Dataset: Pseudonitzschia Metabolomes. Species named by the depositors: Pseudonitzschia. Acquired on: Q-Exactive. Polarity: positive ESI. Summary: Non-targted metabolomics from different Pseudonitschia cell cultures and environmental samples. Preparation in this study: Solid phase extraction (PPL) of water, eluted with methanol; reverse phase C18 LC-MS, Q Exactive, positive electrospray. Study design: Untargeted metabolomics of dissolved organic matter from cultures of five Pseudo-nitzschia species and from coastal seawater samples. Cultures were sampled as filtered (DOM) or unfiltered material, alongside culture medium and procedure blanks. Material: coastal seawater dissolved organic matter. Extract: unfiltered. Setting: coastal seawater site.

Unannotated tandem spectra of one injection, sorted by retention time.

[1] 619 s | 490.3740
# m/z;Intensity
104.107;100
132.102;19
490.375;93

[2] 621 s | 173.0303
# m/z;Intensity
99.003;12
122.019;66
132.004;22
150.014;100
173.030;7

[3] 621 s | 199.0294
# m/z;Intensity
97.008;18
106.992;40
125.003;100
148.019;6
158.003;45
176.014;29

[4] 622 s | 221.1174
# m/z;Intensity
137.060;12
161.096;100
165.055;66
175.112;23
179.107;57
203.107;19
221.118;54

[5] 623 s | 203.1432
# m/z;Intensity
119.086;3
157.101;6
161.096;2
161.133;2
170.109;12
185.133;31
203.143;100

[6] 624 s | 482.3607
# m/z;Intensity
86.097;10
104.107;100
125.000;6
184.074;15
482.361;19

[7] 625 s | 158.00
# m/z;Intensity
78.997;7
97.008;44
106.992;38
125.003;100
148.019;7

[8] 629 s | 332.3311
# m/z;Intensity
91.054;42
240.269;25
332.331;100

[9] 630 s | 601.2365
# m/z;Intensity
81.070;5
95.086;5
149.095;4
184.074;4
220.144;4
233.152;6
249.146;7
261.182;6
270.986;8
288.996;5
289.213;7
345.023;5
345.240;13
373.273;18
387.286;5
443.314;100
473.324;14

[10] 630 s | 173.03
# m/z;Intensity
99.003;11
122.019;64
132.004;19
150.014;100
173.030;6

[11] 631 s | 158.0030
# m/z;Intensity
78.997;7
97.008;45
106.992;38
125.003;100
148.019;6

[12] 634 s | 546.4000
# m/z;Intensity
87.044;40
89.060;47
121.065;38
130.050;17
131.071;17
133.086;31
134.081;19
144.066;31
147.081;23
149.096;13
165.091;31
175.097;14
190.071;22
233.190;54
277.216;100
399.239;12
447.347;10
529.375;19

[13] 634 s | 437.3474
# m/z;Intensity
83.086;7
85.101;89
87.044;5
87.081;30
89.060;100
99.117;9
103.076;14
131.106;4
133.086;27
141.164;10
177.113;15
185.191;8
195.123;12
209.077;4
229.218;4
243.232;10

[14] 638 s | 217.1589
# m/z;Intensity
119.086;2
133.101;3
143.086;2
156.094;1
157.102;6
159.117;3
161.096;4
170.109;3
171.117;18
173.133;3
175.112;1
175.148;2
184.125;3
199.148;16
217.159;100

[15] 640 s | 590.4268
# m/z;Intensity
85.101;23
87.044;15
89.060;100
121.065;26
131.070;6
133.086;73
147.081;10
149.096;6
165.091;18
177.112;21
209.117;8
247.206;27
291.232;41
335.258;8
447.260;9
447.347;5
573.401;16
590.432;6

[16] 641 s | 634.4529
# m/z;Intensity
75.044;20
85.101;20
86.097;16
87.044;19
89.060;100
104.107;14
121.065;23
133.086;71
149.096;12
163.112;11
165.091;13
177.113;21
184.074;17
247.206;21
291.232;41
451.302;17
575.296;22
634.457;14

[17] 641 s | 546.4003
# m/z;Intensity
85.101;23
87.044;10
89.060;100
121.065;38
133.086;73
135.081;4
147.081;13
149.096;6
163.112;5
165.091;27
177.113;20
209.118;13
247.206;28
291.232;38
335.259;8
403.233;20
447.348;5
529.374;20

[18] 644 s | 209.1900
# m/z;Intensity
79.054;2
81.070;4
83.049;2
83.086;4
85.101;1
93.070;6
95.086;5
97.065;11
97.101;1
107.086;5
109.101;3
111.081;16
113.096;1
121.101;2
125.096;2
135.117;2
153.128;4
209.190;100

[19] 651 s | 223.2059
# m/z;Intensity
79.054;1
81.070;2
83.049;3
83.086;4
85.101;1
93.070;3
95.085;3
97.065;6
97.101;1
107.085;5
109.101;2
111.080;4
121.101;2
125.096;20
135.117;2
153.127;10
167.143;1
223.206;100

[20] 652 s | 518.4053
# m/z;Intensity
104.107;100
132.102;20
518.406;88

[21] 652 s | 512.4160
# m/z;Intensity
85.101;18
89.060;100
97.101;4
117.091;8
133.086;58
177.112;18
257.248;9
301.274;5
327.202;9
447.348;4
495.390;14

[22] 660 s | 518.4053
# m/z;Intensity
104.107;78
132.102;15
518.406;100

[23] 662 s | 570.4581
# m/z;Intensity
85.101;26
87.044;7
87.081;8
89.060;100
97.102;4
103.076;5
107.071;4
111.117;5
131.107;9
133.086;49
177.113;19
239.149;5
257.248;9
271.264;7
283.175;9
371.228;6
447.346;6

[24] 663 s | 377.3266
# m/z;Intensity
83.086;9
85.101;100
87.044;12
87.081;9
89.060;97
97.101;16
99.117;10
103.076;16
107.070;5
111.117;10
113.133;6
117.091;10
133.086;34
151.097;5
169.196;5
213.221;5
243.232;4
377.327;4

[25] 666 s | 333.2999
# m/z;Intensity
83.086;4
85.101;37
87.044;9
89.060;100
97.101;6
103.076;6
107.070;5
131.107;5

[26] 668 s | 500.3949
# m/z;Intensity
85.101;17
89.060;62
93.070;6
121.065;61
133.086;51
147.081;7
165.091;44
177.112;8
209.117;20
227.129;5
271.154;4
289.253;11
315.180;100
333.279;13
447.346;4
483.368;17

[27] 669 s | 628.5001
# m/z;Intensity
83.086;4
85.101;43
87.044;15
89.060;100
97.101;11
99.117;5
117.091;14
131.107;13
133.086;33
175.133;4
177.113;4
257.249;18
301.274;15
447.350;5

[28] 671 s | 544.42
# m/z;Intensity
85.101;19
87.044;7
89.060;100
93.070;8
121.065;59
133.086;71
147.081;11
149.096;6
165.091;44
177.113;19
209.118;19
271.154;6
289.252;20
315.180;5
333.279;29
359.207;53
447.348;7
527.395;20

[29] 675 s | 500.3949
# m/z;Intensity
85.101;25
89.060;82
93.070;8
121.065;90
133.086;65
135.081;10
147.081;11
149.097;7
165.091;60
177.113;9
209.117;25
227.129;5
289.252;10
315.180;100
333.279;15
447.346;5
483.369;16

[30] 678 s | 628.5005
# m/z;Intensity
83.086;5
85.101;20
87.044;8
89.060;100
97.101;6
117.091;9
133.086;62
177.112;20
285.278;6
611.469;7

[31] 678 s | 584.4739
# m/z;Intensity
83.086;5
85.101;18
87.044;6
89.060;100
97.101;6
117.091;5
133.086;56
177.112;18
285.279;6
371.228;6
447.344;5
567.449;8

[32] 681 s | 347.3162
# m/z;Intensity
85.101;25
89.060;100
97.101;4
107.070;6
133.086;16
151.097;28

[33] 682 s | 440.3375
# m/z;Intensity
85.101;16
117.055;100
121.065;10
133.065;6
135.081;5
149.096;13
177.091;11
255.123;35

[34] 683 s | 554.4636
# m/z;Intensity
85.101;34
87.044;4
89.060;100
97.101;10
111.117;8
117.091;10
131.107;23
133.086;11
177.112;4
213.222;4
257.248;27
301.272;9
447.347;9

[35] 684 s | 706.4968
# m/z;Intensity
327.078;15
383.141;39
439.204;66
495.267;100
551.329;52
607.392;54
663.455;32

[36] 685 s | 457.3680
# m/z;Intensity
83.086;35
95.086;22
107.086;26
109.101;22
145.101;19
173.097;24
201.128;70
215.144;33
247.169;21
253.195;23
271.206;22
275.164;66
299.201;46
317.212;31
327.232;100
341.248;26
439.358;42
457.365;95

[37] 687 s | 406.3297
# m/z;Intensity
283.263;47
360.324;82
406.330;100

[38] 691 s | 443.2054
# m/z;Intensity
115.071;1
142.939;14
185.097;1
323.254;1
363.251;3
411.307;3
443.206;100

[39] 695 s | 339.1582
# m/z;Intensity
142.939;80
339.157;100

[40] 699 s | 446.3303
# m/z;Intensity
77.006;5
83.086;19
85.101;23
89.006;14
97.101;30
104.017;13
105.001;100
107.016;5
111.117;18
122.027;24
125.133;4
429.305;11

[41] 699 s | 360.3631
# m/z;Intensity
91.054;38
268.300;23
360.363;100

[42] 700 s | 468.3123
# m/z;Intensity
94.026;16
144.009;100
397.275;45
468.311;30

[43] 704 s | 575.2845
# m/z;Intensity
142.939;2
239.087;1
371.163;14
439.149;3
455.335;11
495.327;2
575.285;100

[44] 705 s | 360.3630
# m/z;Intensity
91.054;40
268.300;26
360.363;100

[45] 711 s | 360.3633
# m/z;Intensity
91.054;40
268.300;25
360.364;100

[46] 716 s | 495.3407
# m/z;Intensity
117.960;1
271.318;1
386.179;1
409.141;1
495.341;100

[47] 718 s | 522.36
# m/z;Intensity
95.086;4
104.107;5
160.097;14
232.155;5
270.315;8
298.346;10
331.240;9
486.380;94
522.356;100

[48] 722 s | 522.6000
# m/z;Intensity
104.107;1
145.050;1
160.097;3
232.156;2
270.316;3
298.347;3
331.240;2
486.380;20
522.598;100

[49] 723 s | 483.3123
# m/z;Intensity
159.009;100
347.292;8
397.276;68
483.312;81

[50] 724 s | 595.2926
# m/z;Intensity
88.115;4
101.109;5
144.880;5
421.242;6
481.262;7
491.107;6
535.269;20
563.263;10
567.296;22
595.292;100

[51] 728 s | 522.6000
# m/z;Intensity
104.108;1
160.097;2
232.155;1
262.254;1
270.316;3
298.346;3
331.241;2
386.182;3
486.380;16
522.598;100

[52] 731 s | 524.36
# m/z;Intensity
106.058;1
160.097;1
208.229;1
232.156;1
237.086;1
272.109;1
444.342;1
486.380;10
488.386;2
524.361;100

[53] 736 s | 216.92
# m/z;Intensity
80.948;100
90.977;26

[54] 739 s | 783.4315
# m/z;Intensity
270.986;9
273.180;6
329.028;17
555.223;49
783.430;100

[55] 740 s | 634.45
# m/z;Intensity
90.977;18
99.044;4
104.107;6
158.964;26
226.952;44
362.928;5
411.310;5
634.454;100

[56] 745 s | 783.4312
# m/z;Intensity
270.986;10
273.181;5
329.028;15
555.222;51
783.431;100

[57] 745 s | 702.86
# m/z;Intensity
90.977;40
158.964;53
226.952;100
294.940;7
362.927;17
430.915;5

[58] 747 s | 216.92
# m/z;Intensity
80.948;100
90.977;29

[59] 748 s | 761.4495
# m/z;Intensity
325.237;17
535.435;100
551.251;10
761.445;14

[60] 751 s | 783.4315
# m/z;Intensity
270.986;9
273.181;5
329.028;14
555.222;51
783.431;100

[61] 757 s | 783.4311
# m/z;Intensity
270.986;10
273.180;6
286.980;3
329.028;17
555.222;57
783.431;100

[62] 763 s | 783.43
# m/z;Intensity
270.986;10
273.180;6
329.028;13
555.222;42
783.431;100

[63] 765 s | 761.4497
# m/z;Intensity
325.236;13
535.435;100
551.252;11

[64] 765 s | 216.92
# m/z;Intensity
80.948;100
90.977;27

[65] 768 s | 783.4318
# m/z;Intensity
198.965;2
270.985;9
273.180;4
329.029;13
555.223;40
783.431;100

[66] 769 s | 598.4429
# m/z;Intensity
90.977;7
158.965;6
226.953;10
356.218;73
598.443;100

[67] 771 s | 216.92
# m/z;Intensity
80.948;100
90.977;28

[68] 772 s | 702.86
# m/z;Intensity
90.977;36
158.964;48
226.952;100
294.938;6
362.927;18
430.918;5

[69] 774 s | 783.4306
# m/z;Intensity
270.986;11
273.181;6
329.027;17
555.222;57
783.430;100

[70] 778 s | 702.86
# m/z;Intensity
90.977;38
158.964;52
226.952;100
294.939;5
362.927;20
430.914;5

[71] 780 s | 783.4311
# m/z;Intensity
270.986;9
273.181;7
288.997;2
329.028;15
555.222;49
647.459;2
783.431;100

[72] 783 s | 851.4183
# m/z;Intensity
104.107;5
270.986;7
273.181;5
329.029;12
555.222;41
783.431;100

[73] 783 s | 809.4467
# m/z;Intensity
198.965;1
270.986;11
273.180;4
288.997;1
299.197;5
329.028;19
555.222;28
581.238;22
809.446;100

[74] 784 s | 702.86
# m/z;Intensity
90.977;58
158.964;72
226.952;100
362.927;14
